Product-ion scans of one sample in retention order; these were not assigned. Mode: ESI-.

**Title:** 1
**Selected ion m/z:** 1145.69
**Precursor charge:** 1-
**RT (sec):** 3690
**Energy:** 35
Ion m/z,Rel. Int.
688.84,6
835.79,4
838.29,11
873.12,4
906.38,3
928.61,3
957.31,4
1022.28,5
1041.13,100
1053.06,7
1076.48,9
1077.87,5
1081.24,21
1081.97,5
1086.55,5
1097.26,11
1098.79,51
1099.74,12
1102.12,4
1113.44,4
1121.62,9
1124.04,7
$$$$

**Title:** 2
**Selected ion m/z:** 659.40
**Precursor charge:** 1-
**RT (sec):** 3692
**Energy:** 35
Ion m/z,Rel. Int.
589.85,2
590.76,3
599.29,100
600.32,34
611.61,2
613.40,2
$$$$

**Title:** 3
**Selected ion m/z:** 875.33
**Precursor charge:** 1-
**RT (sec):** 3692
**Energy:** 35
Ion m/z,Rel. Int.
625.89,4
667.65,1
668.27,8
709.99,28
727.28,11
727.91,100
728.91,1
804.82,1
806.25,1
811.05,1
826.78,2
828.06,12
828.74,82
$$$$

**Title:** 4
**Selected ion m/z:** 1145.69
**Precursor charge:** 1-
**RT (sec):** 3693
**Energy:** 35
Ion m/z,Rel. Int.
462.39,6
466.87,8
525.16,5
753.12,4
828.94,4
836.93,7
851.56,7
857.26,10
923.28,5
924.12,8
967.02,5
981.84,7
1039.26,5
1040.62,17
1041.36,100
1059.37,7
1081.33,16
1097.75,18
1098.39,5
1099.02,15
1099.66,8
1125.19,10
$$$$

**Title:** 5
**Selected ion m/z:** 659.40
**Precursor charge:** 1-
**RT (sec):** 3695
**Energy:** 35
Ion m/z,Rel. Int.
589.99,3
590.83,1
591.87,3
599.32,100
600.31,38
611.43,2
613.05,5
614.19,1
$$$$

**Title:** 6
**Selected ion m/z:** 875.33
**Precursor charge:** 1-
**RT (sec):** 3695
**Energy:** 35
Ion m/z,Rel. Int.
625.77,4
668.22,8
710.02,21
727.84,100
805.12,2
827.11,3
828.09,9
828.78,71
829.70,1
$$$$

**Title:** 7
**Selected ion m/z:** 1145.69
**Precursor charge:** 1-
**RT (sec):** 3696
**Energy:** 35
Ion m/z,Rel. Int.
712.15,4
860.61,4
901.40,3
922.80,4
982.78,7
983.67,4
1028.01,4
1041.18,100
1056.83,5
1075.18,4
1079.11,5
1081.27,27
1084.45,5
1086.58,5
1097.32,5
1098.89,73
1100.88,5
1111.55,3
1116.36,5
1119.35,3
1121.94,7
1125.98,22
$$$$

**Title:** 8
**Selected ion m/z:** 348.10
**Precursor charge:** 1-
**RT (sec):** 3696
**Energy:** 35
Ion m/z,Rel. Int.
206.96,94
208.11,5
278.85,4
281.06,4
290.83,30
303.99,100
305.08,7
320.84,1
$$$$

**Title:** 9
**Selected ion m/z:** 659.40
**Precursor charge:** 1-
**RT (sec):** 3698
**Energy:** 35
Ion m/z,Rel. Int.
589.83,4
590.91,1
591.85,2
599.30,100
600.28,35
611.45,1
612.50,2
613.45,2
641.27,2
$$$$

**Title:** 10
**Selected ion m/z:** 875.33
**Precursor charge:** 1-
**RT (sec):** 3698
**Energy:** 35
Ion m/z,Rel. Int.
625.32,1
625.92,3
668.03,11
710.04,24
727.21,8
727.85,100
728.64,2
805.29,2
810.60,1
826.94,2
828.21,23
828.82,69
$$$$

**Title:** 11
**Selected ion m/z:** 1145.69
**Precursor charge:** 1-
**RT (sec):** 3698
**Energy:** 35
Ion m/z,Rel. Int.
527.00,4
528.43,5
766.33,5
857.19,15
871.82,4
970.51,6
987.83,4
992.65,4
1004.28,4
1008.42,6
1040.67,24
1041.35,100
1056.95,4
1061.05,4
1076.43,6
1077.91,7
1081.42,26
1098.79,37
1099.60,9
1101.20,11
1109.14,5
1142.51,9
$$$$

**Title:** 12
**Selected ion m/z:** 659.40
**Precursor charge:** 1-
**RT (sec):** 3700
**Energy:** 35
Ion m/z,Rel. Int.
589.81,2
590.83,2
591.86,2
599.34,100
600.39,34
611.61,2
613.38,2
614.33,1
641.36,1
$$$$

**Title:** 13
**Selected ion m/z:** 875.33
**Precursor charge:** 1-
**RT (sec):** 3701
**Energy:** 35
Ion m/z,Rel. Int.
625.32,2
626.00,3
668.19,8
709.98,22
727.80,100
806.19,1
810.70,2
827.18,5
828.26,15
828.94,68
$$$$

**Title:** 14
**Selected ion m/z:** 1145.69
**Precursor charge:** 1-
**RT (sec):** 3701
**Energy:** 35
Ion m/z,Rel. Int.
462.48,4
745.63,9
754.60,4
878.11,4
904.59,5
992.32,9
1039.73,6
1041.23,100
1059.66,5
1062.72,4
1076.41,4
1078.02,6
1078.70,4
1081.16,29
1081.91,11
1097.50,12
1098.53,55
1099.35,22
1100.07,8
1121.40,7
1125.46,11
1126.68,6
$$$$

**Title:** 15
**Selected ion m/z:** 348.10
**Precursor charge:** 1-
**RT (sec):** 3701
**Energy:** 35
Ion m/z,Rel. Int.
206.93,100
207.97,4
278.91,3
280.99,2
290.87,32
291.89,1
304.03,91
304.96,7
$$$$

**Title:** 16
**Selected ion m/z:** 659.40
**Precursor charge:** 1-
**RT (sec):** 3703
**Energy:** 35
Ion m/z,Rel. Int.
589.81,2
590.72,3
591.89,1
599.33,100
600.41,30
613.39,1
614.20,2
639.23,1
$$$$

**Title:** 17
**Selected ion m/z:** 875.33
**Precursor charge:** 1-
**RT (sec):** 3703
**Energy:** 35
Ion m/z,Rel. Int.
625.85,6
668.21,9
710.01,26
727.78,100
728.78,2
810.82,1
827.13,2
828.72,93
$$$$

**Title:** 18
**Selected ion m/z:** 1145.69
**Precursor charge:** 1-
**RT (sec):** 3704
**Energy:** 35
Ion m/z,Rel. Int.
631.04,5
771.22,8
812.52,5
856.70,7
902.34,6
907.93,7
910.22,9
978.31,5
1007.58,6
1008.47,19
1039.47,19
1040.67,35
1041.30,100
1046.57,15
1056.59,6
1081.40,52
1095.39,8
1097.90,27
1099.16,55
1114.65,7
1123.27,10
1128.87,14
$$$$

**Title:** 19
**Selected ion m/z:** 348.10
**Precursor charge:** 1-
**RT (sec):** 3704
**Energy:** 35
Ion m/z,Rel. Int.
206.91,100
207.95,6
278.96,2
280.91,1
290.84,30
302.99,1
303.97,99
305.06,7
$$$$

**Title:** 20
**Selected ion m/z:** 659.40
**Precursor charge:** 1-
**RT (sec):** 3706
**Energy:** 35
Ion m/z,Rel. Int.
589.89,4
590.83,2
591.93,2
599.30,100
600.35,34
613.00,2
614.13,1
641.05,1
$$$$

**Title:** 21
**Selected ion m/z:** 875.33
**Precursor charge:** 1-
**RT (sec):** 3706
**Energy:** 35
Ion m/z,Rel. Int.
524.69,2
625.67,6
668.15,8
710.05,25
727.27,14
727.91,100
810.83,2
827.31,4
828.16,7
828.77,83
829.90,1
$$$$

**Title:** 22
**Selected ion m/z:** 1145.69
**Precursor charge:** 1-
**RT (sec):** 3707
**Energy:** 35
Ion m/z,Rel. Int.
386.62,2
631.09,4
671.04,8
690.96,2
693.82,2
857.27,9
900.04,9
934.14,4
962.39,4
1009.43,2
1015.08,16
1041.23,100
1080.52,4
1081.48,38
1097.58,12
1098.83,40
1099.75,6
1113.50,9
1123.50,8
1126.52,3
1127.28,4
1129.29,4
$$$$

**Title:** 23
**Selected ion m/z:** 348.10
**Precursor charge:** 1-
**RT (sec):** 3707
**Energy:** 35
Ion m/z,Rel. Int.
206.95,100
208.04,6
278.90,1
290.83,33
303.98,97
305.01,8
320.88,1
$$$$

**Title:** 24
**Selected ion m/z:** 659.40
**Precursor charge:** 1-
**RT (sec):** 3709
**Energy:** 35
Ion m/z,Rel. Int.
589.81,2
590.71,1
591.94,1
599.34,100
600.42,36
611.93,2
613.09,2
614.20,1
$$$$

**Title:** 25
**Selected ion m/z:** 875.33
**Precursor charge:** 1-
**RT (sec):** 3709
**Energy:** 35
Ion m/z,Rel. Int.
625.36,1
625.96,3
668.06,13
710.12,21
727.83,100
728.81,2
805.11,2
827.47,3
828.76,85
829.76,1
$$$$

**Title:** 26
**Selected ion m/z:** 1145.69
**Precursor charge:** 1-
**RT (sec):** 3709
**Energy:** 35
Ion m/z,Rel. Int.
815.16,5
833.33,12
834.36,5
838.60,4
842.48,10
857.43,7
922.57,4
977.42,7
1010.45,6
1041.25,100
1060.39,5
1061.81,6
1070.26,6
1076.10,8
1077.37,5
1081.37,29
1096.98,10
1098.46,31
1099.16,35
1100.78,5
1123.72,6
1126.27,20
$$$$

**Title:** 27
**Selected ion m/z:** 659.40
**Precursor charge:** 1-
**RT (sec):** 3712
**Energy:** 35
Ion m/z,Rel. Int.
589.86,2
590.70,2
591.87,2
599.34,100
600.41,32
614.00,1
$$$$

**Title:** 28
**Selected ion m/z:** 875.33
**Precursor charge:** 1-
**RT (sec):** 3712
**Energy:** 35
Ion m/z,Rel. Int.
625.67,3
668.17,9
709.99,18
727.82,100
826.98,2
828.15,11
828.78,68
829.66,1
$$$$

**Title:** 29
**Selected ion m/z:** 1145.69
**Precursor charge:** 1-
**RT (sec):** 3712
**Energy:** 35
Ion m/z,Rel. Int.
792.45,5
838.76,4
840.99,6
857.43,9
870.42,6
892.16,5
909.58,11
924.67,12
968.49,9
991.47,6
992.30,11
1009.51,19
1034.83,9
1041.26,100
1076.87,12
1081.39,42
1096.95,10
1098.16,30
1099.05,63
1101.24,12
1120.49,7
1124.02,5
$$$$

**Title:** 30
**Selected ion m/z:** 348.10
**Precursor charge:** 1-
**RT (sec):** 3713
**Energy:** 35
Ion m/z,Rel. Int.
207.00,100
208.08,4
278.97,3
290.89,32
302.79,1
304.07,94
305.17,7
320.79,2
$$$$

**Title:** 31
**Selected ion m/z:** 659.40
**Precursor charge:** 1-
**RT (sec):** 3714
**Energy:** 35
Ion m/z,Rel. Int.
589.85,2
590.86,1
591.97,2
599.28,100
600.34,35
612.76,2
613.70,2
$$$$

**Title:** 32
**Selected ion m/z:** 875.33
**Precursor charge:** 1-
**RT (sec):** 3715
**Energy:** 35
Ion m/z,Rel. Int.
625.70,5
668.04,11
709.56,2
710.16,23
727.82,100
805.47,1
810.78,2
828.03,14
828.79,66
829.66,2
$$$$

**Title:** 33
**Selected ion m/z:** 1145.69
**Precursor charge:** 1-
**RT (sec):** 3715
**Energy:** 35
Ion m/z,Rel. Int.
462.26,3
813.19,3
835.82,3
856.61,3
857.37,6
923.62,4
982.42,3
1008.20,3
1026.47,3
1027.10,4
1041.21,100
1047.65,3
1056.22,4
1062.40,5
1076.57,3
1081.49,15
1097.81,11
1098.59,7
1099.23,44
1108.02,2
1113.11,3
1121.66,4
$$$$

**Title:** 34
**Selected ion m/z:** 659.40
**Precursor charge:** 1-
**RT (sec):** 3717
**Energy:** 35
Ion m/z,Rel. Int.
589.89,2
590.90,2
591.97,2
599.38,100
600.33,37
612.92,2
613.70,1
639.32,1
$$$$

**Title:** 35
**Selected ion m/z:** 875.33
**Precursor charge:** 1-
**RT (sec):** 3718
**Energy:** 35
Ion m/z,Rel. Int.
524.86,1
625.67,4
668.08,14
709.97,27
727.25,7
727.90,100
805.29,2
810.73,2
826.98,2
828.69,99
$$$$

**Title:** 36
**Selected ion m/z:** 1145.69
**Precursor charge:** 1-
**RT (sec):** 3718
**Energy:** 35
Ion m/z,Rel. Int.
799.59,2
816.15,4
831.03,2
837.67,4
838.44,4
855.24,5
857.12,7
892.99,6
992.30,10
998.52,3
1007.14,3
1014.76,12
1027.41,3
1041.21,100
1059.60,3
1065.60,4
1081.30,20
1098.78,14
1099.52,6
1102.77,3
1110.14,2
1125.00,6
$$$$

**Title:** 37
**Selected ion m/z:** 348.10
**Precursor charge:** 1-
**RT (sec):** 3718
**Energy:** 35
Ion m/z,Rel. Int.
206.93,100
208.06,5
278.90,3
290.88,28
304.02,95
305.08,9
316.18,1
$$$$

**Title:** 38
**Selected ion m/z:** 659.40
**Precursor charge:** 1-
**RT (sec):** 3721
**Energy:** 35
Ion m/z,Rel. Int.
590.03,2
590.78,2
591.91,2
599.24,100
600.30,37
611.96,1
613.08,3
639.48,1
$$$$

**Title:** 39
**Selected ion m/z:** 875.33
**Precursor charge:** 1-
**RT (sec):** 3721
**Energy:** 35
Ion m/z,Rel. Int.
524.84,1
625.21,1
625.90,5
668.24,11
709.98,20
727.85,100
826.64,1
827.89,10
828.78,92
$$$$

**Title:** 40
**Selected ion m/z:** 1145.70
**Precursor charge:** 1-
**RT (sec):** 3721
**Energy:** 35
Ion m/z,Rel. Int.
587.33,4
592.14,5
592.77,5
700.51,3
709.91,7
773.57,3
854.28,5
857.63,2
921.13,5
922.09,3
923.31,3
926.11,6
1010.76,4
1014.50,3
1041.32,100
1081.63,7
1097.24,6
1098.48,22
1099.09,8
1125.64,5
1126.39,3
1128.15,6
$$$$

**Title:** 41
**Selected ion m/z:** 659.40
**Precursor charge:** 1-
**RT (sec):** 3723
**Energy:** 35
Ion m/z,Rel. Int.
589.93,1
590.77,3
591.99,2
599.28,100
600.29,32
613.35,2
614.26,1
$$$$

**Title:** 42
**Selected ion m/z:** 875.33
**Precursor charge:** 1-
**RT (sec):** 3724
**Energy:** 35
Ion m/z,Rel. Int.
625.61,3
668.22,10
709.96,24
727.86,100
728.73,2
806.17,1
827.40,6
828.71,85
$$$$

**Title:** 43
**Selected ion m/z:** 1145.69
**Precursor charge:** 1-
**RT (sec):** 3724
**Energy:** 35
Ion m/z,Rel. Int.
631.43,5
744.75,8
857.45,14
962.02,9
1006.47,8
1008.68,5
1010.01,5
1035.47,5
1038.00,5
1040.69,34
1041.45,100
1076.71,5
1077.35,7
1078.81,6
1081.40,36
1087.30,13
1097.38,12
1098.99,93
1101.04,5
1106.38,6
1121.51,8
1126.32,9
$$$$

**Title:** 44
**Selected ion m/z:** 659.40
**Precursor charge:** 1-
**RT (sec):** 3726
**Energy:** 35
Ion m/z,Rel. Int.
589.79,2
590.72,2
591.79,2
599.27,100
600.26,32
611.91,1
612.93,2
613.66,2
640.29,1
$$$$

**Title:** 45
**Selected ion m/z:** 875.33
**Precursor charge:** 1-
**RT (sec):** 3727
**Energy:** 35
Ion m/z,Rel. Int.
625.93,3
668.14,9
709.44,2
710.13,24
727.84,100
728.89,1
827.29,3
828.16,7
828.77,72
$$$$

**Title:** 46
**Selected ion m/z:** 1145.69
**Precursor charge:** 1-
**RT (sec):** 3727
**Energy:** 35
Ion m/z,Rel. Int.
506.82,9
655.75,5
812.29,12
857.42,11
882.03,7
924.90,6
963.23,5
967.36,4
991.36,6
1041.30,100
1050.78,5
1061.61,9
1077.54,11
1081.34,24
1086.50,9
1096.80,6
1098.18,36
1098.95,20
1101.97,5
1108.28,5
1125.95,5
1127.95,10
$$$$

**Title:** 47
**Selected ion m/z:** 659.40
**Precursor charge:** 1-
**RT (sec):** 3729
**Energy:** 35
Ion m/z,Rel. Int.
590.00,2
590.97,2
592.00,2
599.27,100
600.34,30
613.08,2
$$$$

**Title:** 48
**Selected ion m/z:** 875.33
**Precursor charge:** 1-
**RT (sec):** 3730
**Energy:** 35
Ion m/z,Rel. Int.
625.68,5
668.17,10
709.44,2
710.06,21
727.73,100
805.22,2
806.43,1
827.04,3
828.67,89
829.76,2
$$$$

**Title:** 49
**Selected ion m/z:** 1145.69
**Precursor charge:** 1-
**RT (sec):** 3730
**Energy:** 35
Ion m/z,Rel. Int.
700.76,3
710.07,7
833.29,4
834.70,6
857.29,8
870.23,4
891.90,4
980.03,8
1041.22,100
1057.38,4
1077.42,9
1078.12,4
1081.59,17
1082.59,5
1087.99,4
1092.75,8
1097.40,5
1098.43,44
1099.21,22
1100.45,12
1106.85,4
1140.04,4
$$$$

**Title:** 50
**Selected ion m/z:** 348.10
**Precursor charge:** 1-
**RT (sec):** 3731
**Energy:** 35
Ion m/z,Rel. Int.
207.02,89
208.05,5
278.93,3
280.95,1
290.90,29
304.05,100
305.09,7
$$$$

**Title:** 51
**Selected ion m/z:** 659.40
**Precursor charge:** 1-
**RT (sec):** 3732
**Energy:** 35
Ion m/z,Rel. Int.
589.91,3
590.87,1
591.86,2
599.32,100
600.31,33
611.83,2
613.22,3
614.39,1
639.63,1
$$$$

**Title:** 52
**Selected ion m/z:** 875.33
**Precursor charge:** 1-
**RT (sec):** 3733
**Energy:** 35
Ion m/z,Rel. Int.
524.81,1
625.73,4
668.16,8
710.02,19
727.81,100
728.72,2
805.04,1
827.19,5
828.14,8
828.75,76
829.57,1
$$$$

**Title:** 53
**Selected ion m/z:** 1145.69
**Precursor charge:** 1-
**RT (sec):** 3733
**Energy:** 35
Ion m/z,Rel. Int.
372.29,7
404.88,4
472.80,6
644.98,6
768.90,6
828.77,4
840.35,7
879.00,9
1041.19,100
1041.89,7
1062.50,9
1076.87,12
1077.70,4
1081.25,44
1097.40,4
1098.86,52
1099.59,16
1101.49,11
1128.34,8
1129.01,6
1136.97,5
1145.87,5
$$$$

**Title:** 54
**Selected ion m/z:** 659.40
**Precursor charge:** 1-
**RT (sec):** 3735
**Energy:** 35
Ion m/z,Rel. Int.
589.89,2
591.00,1
599.36,100
600.30,36
613.52,2
640.21,1
$$$$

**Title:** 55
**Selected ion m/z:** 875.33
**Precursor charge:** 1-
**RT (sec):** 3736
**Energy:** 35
Ion m/z,Rel. Int.
625.87,4
668.11,8
709.98,17
727.78,100
728.52,2
805.93,1
827.47,4
828.12,5
828.74,69
829.73,2
$$$$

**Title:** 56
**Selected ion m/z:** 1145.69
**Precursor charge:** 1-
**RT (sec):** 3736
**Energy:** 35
Ion m/z,Rel. Int.
899.23,4
904.72,3
919.24,8
921.58,4
1007.49,14
1015.74,3
1041.22,100
1041.88,5
1072.98,4
1076.07,4
1081.52,38
1084.21,8
1085.66,7
1098.39,30
1099.01,16
1099.62,11
1100.96,5
1111.03,34
1121.86,5
1123.31,4
1125.03,7
1129.80,5
$$$$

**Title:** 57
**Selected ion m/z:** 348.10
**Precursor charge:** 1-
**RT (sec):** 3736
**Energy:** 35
Ion m/z,Rel. Int.
206.98,100
208.02,6
278.91,2
280.96,1
290.81,31
291.78,1
304.05,97
305.07,6
$$$$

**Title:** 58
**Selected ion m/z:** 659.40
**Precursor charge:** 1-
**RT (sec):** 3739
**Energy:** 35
Ion m/z,Rel. Int.
589.89,3
590.70,2
591.90,2
599.28,100
600.23,32
613.39,1
614.15,1
$$$$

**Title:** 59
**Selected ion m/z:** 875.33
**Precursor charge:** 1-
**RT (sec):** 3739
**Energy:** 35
Ion m/z,Rel. Int.
525.05,1
625.63,6
668.05,12
710.07,22
727.82,100
728.65,2
827.78,9
828.73,75
857.22,1
$$$$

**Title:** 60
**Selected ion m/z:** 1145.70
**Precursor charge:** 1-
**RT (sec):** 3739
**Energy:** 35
Ion m/z,Rel. Int.
530.76,4
617.44,8
668.23,4
857.54,10
930.55,4
1008.44,10
1020.24,5
1031.71,5
1041.12,100
1042.16,4
1071.57,6
1076.04,6
1077.67,14
1081.56,51
1096.44,12
1097.56,31
1098.59,78
1099.48,39
1100.48,8
1102.30,6
1113.75,8
1145.91,5
$$$$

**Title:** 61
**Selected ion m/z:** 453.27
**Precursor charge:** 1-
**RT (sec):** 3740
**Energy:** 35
Ion m/z,Rel. Int.
255.18,2
407.19,100
408.21,21
434.87,8
$$$$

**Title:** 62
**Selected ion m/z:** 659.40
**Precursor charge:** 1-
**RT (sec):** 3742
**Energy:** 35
Ion m/z,Rel. Int.
589.81,2
590.87,2
591.86,2
599.33,100
600.29,33
611.76,1
613.02,1
613.65,1
$$$$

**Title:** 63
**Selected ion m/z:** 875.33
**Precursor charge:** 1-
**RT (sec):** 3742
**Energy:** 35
Ion m/z,Rel. Int.
524.86,1
625.77,5
668.05,10
709.97,21
711.15,1
727.91,100
804.63,1
805.29,1
827.07,3
828.66,86
829.68,1
$$$$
